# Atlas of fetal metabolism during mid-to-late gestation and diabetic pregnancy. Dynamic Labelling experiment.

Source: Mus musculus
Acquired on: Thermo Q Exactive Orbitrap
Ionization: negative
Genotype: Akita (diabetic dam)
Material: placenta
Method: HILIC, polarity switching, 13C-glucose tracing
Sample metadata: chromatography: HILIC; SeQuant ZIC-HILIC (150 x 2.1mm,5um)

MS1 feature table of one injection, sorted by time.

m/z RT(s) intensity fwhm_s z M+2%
80.010 13 7.5e4 151 - -
290.028 16 3.0e4 94 - -
125.898 16 6.5e3 27 - -
381.025 20 6.5e3 37 - -
673.762 20 6.2e3 30 - -
331.892 23 7.9e3 44 - -
173.956 23 6.1e3 17 - -
661.787 23 5.7e3 17 - -
312.913 27 1.6e5 85 1 -
167.052 27 2.2e4 27 - -
241.179 27 5.1e3 20 - -
378.984 30 8.5e3 51 - -
313.163 30 6.1e3 20 - -
327.179 30 6.0e3 41 - -
154.061 30 5.6e3 17 - -
248.972 33 6.3e3 37 - -
269.927 33 5.4e3 17 - -
207.101 37 6.2e3 30 - -
313.013 37 5.7e3 31 - -
465.832 40 8.5e3 51 - -
160.968 40 6.9e3 61 - -
391.867 40 6.8e3 68 - -
325.155 40 5.7e3 27 - -
316.138 40 5.4e3 17 - -
253.143 40 5.2e3 34 - -
97.028 43 6.9e3 23 - -
132.928 43 6.1e3 17 - -
556.792 43 5.5e3 17 - -
211.107 47 6.9e3 51 - -
146.034 47 5.2e3 37 - -
554.803 54 6.7e3 41 - -
122.023 54 6.2e3 61 - -
227.127 57 5.8e3 34 - -
155.033 57 5.7e3 30 - -
197.080 60 6.6e3 58 - -
335.882 64 1.4e4 41 - -
348.880 64 8.3e3 71 - -
189.925 67 1.8e4 37 - -
498.816 67 1.8e4 40 - -
564.788 67 1.2e4 37 - -
460.821 67 1.1e4 37 - -
158.943 67 8.4e3 34 - -
604.780 67 6.6e3 27 - -
109.028 67 6.2e3 58 - -
246.056 71 5.6e4 50 - -
392.853 71 5.4e4 50 - -
248.894 71 4.1e4 44 - -
288.886 71 2.9e4 44 - -
224.011 71 2.3e4 40 - -
182.922 71 2.3e4 44 - -
354.857 71 2.3e4 47 - -
74.960 71 1.7e4 40 - -
304.854 71 9.7e3 31 - -
232.923 71 9.4e3 44 - -
408.826 71 7.9e3 31 - -
120.947 71 7.7e3 34 - -
410.819 71 7.7e3 27 - -
381.025 71 6.1e3 20 - -
352.860 74 6.6e4 47 - -
196.063 74 2.6e4 50 - -
248.053 74 2.1e4 44 - -
83.961 74 2.0e4 40 - -
167.052 74 1.9e4 34 - -
329.976 74 1.5e4 37 - -
475.931 74 1.1e4 34 - -
344.847 74 9.6e3 31 - -
541.903 74 8.4e3 34 - -
99.956 74 7.7e3 31 - -
710.744 74 7.6e3 41 - -
85.958 74 7.5e3 31 - -
500.813 74 7.4e3 24 - -
297.886 74 6.8e3 37 - -
258.920 74 6.6e3 34 - -
180.925 77 6.8e4 50 - -
458.824 77 3.2e4 44 - -
92.926 77 2.7e4 34 - -
227.055 77 1.6e4 37 - -
238.883 77 1.3e4 34 - -
401.853 77 1.3e4 44 - -
302.863 77 8.8e3 34 - -
368.834 77 8.3e3 27 - -
226.008 77 8.0e3 31 - -
581.895 77 7.3e3 27 - -
76.957 77 7.1e3 31 - -
140.932 77 6.9e3 31 - -
360.886 77 6.3e3 23 - -
173.956 77 6.2e3 30 - -
474.798 77 5.7e3 23 - -
246.897 81 1.3e5 50 - -
286.889 81 8.4e4 47 - -
295.889 81 2.3e4 40 - -
118.950 81 2.1e4 41 - -
94.923 81 2.1e4 34 - -
394.849 81 1.8e4 44 - -
435.939 81 1.3e4 37 - -
220.917 81 1.0e4 37 - -
229.918 81 8.9e3 31 - -
197.956 81 8.2e3 61 - -
306.852 81 7.8e3 23 - -
647.867 81 7.1e3 34 - -
200.888 81 6.7e3 20 - -
103.002 81 6.0e3 54 - -
369.968 84 1.6e4 40 - -
262.871 84 1.1e4 37 - -
198.891 84 9.3e3 27 - -
208.933 84 7.0e3 23 - -
139.075 84 6.4e3 31 - -
841.498 91 1.6e5 10 - -
134.893 94 3.2e4 13 - -
197.153 97 1.9e5 9 - -
221.080 97 3.3e4 13 - -
774.540 101 1.2e5 18 - -
249.148 101 8.0e4 24 - -
536.502 104 1.7e5 11 - -
572.480 104 1.7e5 11 - -
826.557 104 1.4e5 17 1 -
253.143 104 1.4e5 15 - -
816.536 104 1.4e5 17 1 -
892.567 104 1.2e5 14 - -
169.122 104 1.1e5 15 - -
239.058 106 1.8e5 11 - -
339.227 106 1.6e5 15 - -
274.217 106 1.5e5 11 - -
139.111 106 1.3e5 8 - -
250.143 106 9.3e4 21 - -
221.153 106 7.5e4 24 - -
220.146 106 7.3e4 24 - -
145.049 106 7.1e4 24 - -
140.070 106 6.7e4 36 - -
90.952 106 6.1e4 17 - -
156.101 109 1.4e5 24 - -
431.133 109 1.2e5 18 - -
141.090 109 1.1e5 21 - -
200.128 109 8.3e4 21 - -
93.618 109 7.5e4 17 - -
166.059 109 5.5e4 27 - -
171.101 112 1.6e5 24 - -
127.075 112 7.7e4 30 - -
142.086 112 7.7e4 18 - -
419.255 115 1.1e5 19 - -
196.133 115 1.1e5 9 - -
155.070 115 9.9e4 12 - -
184.133 115 9.8e4 17 - -
183.101 115 7.8e4 24 - -
157.085 115 6.9e4 33 - -
238.107 115 5.5e4 93 - -
365.231 115 4.8e4 15 - -
149.059 118 1.5e5 12 - -
483.114 118 1.2e5 12 - -
381.202 118 7.0e4 13 - -
142.122 118 4.9e4 15 - -
199.096 118 4.7e4 15 - -
213.184 118 4.2e4 16 - -
169.085 118 3.6e4 19 - -
136.039 121 1.8e5 13 - -
93.033 121 1.7e5 16 - -
113.059 121 6.1e4 19 - -
185.080 121 4.6e4 19 - -
271.227 121 3.8e4 16 - -
201.075 121 3.7e4 19 - -
125.059 121 2.6e4 16 - -
227.091 121 2.5e4 16 - -
152.070 124 1.8e5 12 - -
134.059 124 1.6e5 15 - -
347.221 124 1.4e5 16 - -
185.117 124 1.2e5 12 - -
143.070 124 1.0e5 12 - -
128.034 124 1.0e5 16 - -
209.089 124 9.6e4 16 - -
102.063 124 9.5e4 19 - -
170.081 124 9.4e4 19 - -
74.023 124 9.0e4 12 - -
199.060 124 5.9e4 16 - -
159.065 124 5.8e4 23 - -
215.091 124 5.4e4 16 - -
125.095 124 4.7e4 16 - -
138.018 124 4.3e4 110 - -
101.023 124 4.3e4 16 - -
226.107 124 3.9e4 16 - -
187.060 124 3.8e4 16 - -
128.070 124 3.7e4 22 - -
112.039 124 3.4e4 81 - -
363.216 124 3.4e4 10 - -
173.044 124 2.9e4 30 - -
138.054 128 1.0e5 36 - -
99.924 128 3.0e4 80 - -
96.987 128 2.4e4 77 - -
118.049 128 2.2e4 32 - -
172.956 131 1.4e5 101 - -
206.948 131 1.3e5 81 - -
440.858 131 1.2e5 30 - -
277.923 131 1.1e5 104 - -
154.946 131 9.9e4 101 - -
312.913 131 9.2e4 94 - -
377.981 131 8.7e4 104 - -
312.010 131 8.2e4 97 - -
115.919 131 7.7e4 116 - -
116.927 131 7.6e4 77 - -
417.973 131 7.6e4 40 - -
268.923 131 6.9e4 90 - -
237.931 131 6.4e4 104 - -
343.895 131 6.3e4 43 - -
184.966 131 4.8e4 93 - -
253.129 131 4.6e4 20 - -
290.028 131 3.3e4 107 - -
225.159 131 2.4e4 16 - -
178.053 131 1.9e4 74 - -
286.924 131 1.8e4 77 - -
253.085 131 1.7e4 71 - -
120.995 131 1.7e4 71 - -
105.044 131 1.7e4 50 - -
361.002 131 1.5e4 74 - -
89.041 131 1.5e4 71 - -
383.887 131 1.4e4 26 - -
94.982 131 1.1e4 64 - -
272.921 131 9.8e3 33 - -
182.987 131 9.6e3 43 - -
139.075 134 1.1e5 19 - -
166.047 134 2.3e4 37 - -
188.070 134 2.2e4 20 - -
118.039 134 1.7e4 77 - -
156.011 134 1.3e4 71 - -
210.079 134 1.3e4 64 - -
94.976 134 1.3e4 60 - -
388.873 134 9.3e3 50 - -
210.006 137 6.5e4 23 - -
109.028 137 2.7e4 13 - -
74.989 137 2.5e4 23 - -
119.033 137 1.1e4 67 - -
172.060 137 9.5e3 27 - -
125.023 137 9.2e3 23 - -
194.011 140 1.4e5 26 - -
337.201 140 1.0e4 20 - -
72.008 140 8.1e3 17 - -
128.016 140 7.7e3 13 - -
202.049 144 7.8e4 17 - -
177.021 144 4.1e4 30 - -
277.183 144 1.2e4 57 - -
114.935 147 6.4e4 37 - -
246.056 147 4.2e4 47 - -
116.933 147 3.0e4 37 - -
392.853 147 2.8e4 44 - -
125.899 147 1.6e4 51 - -
458.824 147 1.6e4 40 - -
132.866 147 1.6e4 58 - -
417.178 147 1.4e4 44 - -
130.930 147 1.4e4 61 - -
189.925 147 1.3e4 37 - -
295.889 147 1.3e4 41 - -
332.057 147 1.1e4 13 - -
222.076 147 1.1e4 47 - -
394.849 147 9.9e3 27 - -
335.882 147 8.7e3 20 - -
302.863 147 8.5e3 37 - -
248.894 151 2.9e4 50 - -
127.050 151 2.5e4 81 - -
182.922 151 1.5e4 44 - -
242.175 151 9.0e3 27 - -
368.834 151 6.7e3 20 - -
286.889 154 4.7e4 47 - -
241.082 154 4.5e4 27 - -
277.058 154 4.2e4 27 - -
352.860 154 4.0e4 47 - -
196.064 154 2.0e4 50 - -
288.886 154 1.8e4 47 - -
248.053 154 1.6e4 37 - -
198.039 154 1.5e4 34 - -
118.950 154 1.4e4 41 - -
369.968 154 1.4e4 34 - -
208.933 154 1.1e4 34 - -
246.897 157 8.1e4 47 - -
180.925 157 4.7e4 50 - -
224.012 157 2.1e4 47 - -
133.990 157 1.8e4 20 - -
92.926 157 1.7e4 34 - -
279.056 157 1.5e4 17 - -
227.055 157 1.2e4 41 - -
263.064 157 1.1e4 20 - -
328.154 157 1.0e4 58 - -
116.919 157 9.9e3 41 - -
331.266 157 9.0e3 17 - -
95.024 157 8.6e3 54 - -
156.950 157 7.7e3 34 - -
183.137 157 7.1e3 17 - -
226.047 161 1.7e4 20 - -
158.059 161 1.4e4 20 - -
329.976 161 1.2e4 41 - -
260.128 161 1.2e4 54 - -
94.924 161 1.1e4 27 - -
125.034 164 1.8e5 34 1 -
83.961 164 1.3e4 31 - -
248.079 164 1.0e4 44 - -
74.960 164 9.9e3 31 - -
134.893 164 9.2e3 31 - -
189.970 167 1.1e4 14 - -
108.044 167 1.1e4 54 - -
262.871 167 1.0e4 31 - -
435.939 167 8.8e3 27 - -
151.050 171 8.1e4 20 - -
179.033 171 2.7e4 20 - -
298.912 171 9.0e3 38 - -
92.024 171 8.6e3 17 - -
107.043 171 7.8e3 24 - -
155.045 174 1.5e5 41 - -
132.011 174 1.2e5 34 - -
113.034 174 4.8e4 20 - -
252.086 174 4.6e4 50 - -
154.997 174 3.9e4 14 - -
208.027 174 1.8e4 24 - -
215.066 174 1.4e4 41 - -
153.993 174 1.2e4 27 - -
205.064 174 1.1e4 31 - -
136.006 174 9.9e3 14 - -
225.087 174 9.4e3 31 - -
211.014 178 3.3e4 44 - -
143.045 178 3.1e4 41 - -
180.040 178 2.4e4 34 - -
111.055 178 2.2e4 48 - -
163.070 178 2.1e4 47 - -
232.996 178 1.7e4 41 - -
168.998 178 1.7e4 13 - -
112.050 178 1.4e4 71 - -
163.060 178 1.3e4 71 - -
215.102 178 1.1e4 34 - -
188.055 178 1.1e4 34 - -
165.054 178 1.0e4 41 - -
302.058 178 9.0e3 17 - -
332.143 178 8.7e3 27 - -
120.044 178 7.0e3 34 - -
190.070 181 1.8e5 44 - -
88.039 181 8.5e4 41 - -
180.032 181 5.2e4 48 - -
146.081 181 3.3e4 74 - -
193.081 181 2.7e4 38 - -
262.066 181 1.8e4 61 - -
309.111 181 1.6e4 20 - -
281.088 181 1.2e4 24 - -
100.002 181 9.5e3 44 - -
160.060 184 1.6e5 51 1 -
227.066 184 8.9e4 21 1 -
203.102 184 4.8e4 58 - -
263.043 184 4.4e4 14 - -
133.049 184 2.2e4 31 - -
144.029 184 1.6e4 34 - -
184.060 184 1.6e4 17 - -
197.956 184 1.1e4 14 - -
117.018 188 1.0e5 31 - -
189.002 188 5.2e4 21 - -
82.028 188 1.7e4 71 - -
249.048 188 1.6e4 21 - -
118.003 188 1.5e4 71 - -
161.007 188 1.4e4 14 - -
124.006 188 9.9e3 24 - -
282.133 188 9.4e3 44 - -
174.103 188 9.0e3 20 - -
289.040 188 8.5e3 14 - -
238.086 191 6.9e4 27 1 80
187.998 191 4.4e4 24 - -
149.045 191 4.2e4 27 - -
174.054 191 2.8e4 21 - -
232.923 191 2.1e4 71 - -
194.096 191 1.9e4 21 - -
100.039 191 1.3e4 54 - -
243.080 191 1.0e4 48 - -
163.038 195 5.8e4 27 - -
96.983 195 1.8e4 71 - -
149.054 195 1.5e4 27 - -
280.902 195 1.1e4 58 - -
178.016 198 1.3e5 27 - -
135.043 198 7.4e4 27 - -
105.045 198 4.2e4 27 - -
203.031 198 3.4e4 20 - -
168.057 198 2.5e4 221 - -
168.080 198 2.4e4 74 - -
326.123 202 5.9e4 41 - -
151.011 202 3.8e4 13 - -
224.021 202 3.4e4 20 - -
279.067 202 3.1e4 17 - -
123.055 202 2.5e4 90 - -
288.070 205 5.1e4 27 - -
266.088 205 4.3e4 24 - -
272.017 205 4.1e4 64 - -
327.083 205 2.8e4 44 - -
312.171 205 2.4e4 240 - -
71.012 208 1.5e5 27 - -
89.035 208 1.3e5 17 - -
89.029 208 1.2e5 20 - -
89.030 208 9.7e4 27 - -
89.000 208 7.7e4 23 - -
350.868 208 7.2e4 61 - -
171.959 208 5.6e4 106 - -
104.042 208 5.5e4 81 - -
107.035 208 5.3e4 40 - -
89.044 208 4.7e4 27 - -
339.198 208 4.0e4 224 - -
288.985 208 3.4e4 20 - -
145.982 208 3.1e4 57 - -
293.897 208 2.1e4 90 - -
292.139 211 1.0e5 54 - -
270.974 211 9.9e4 23 - -
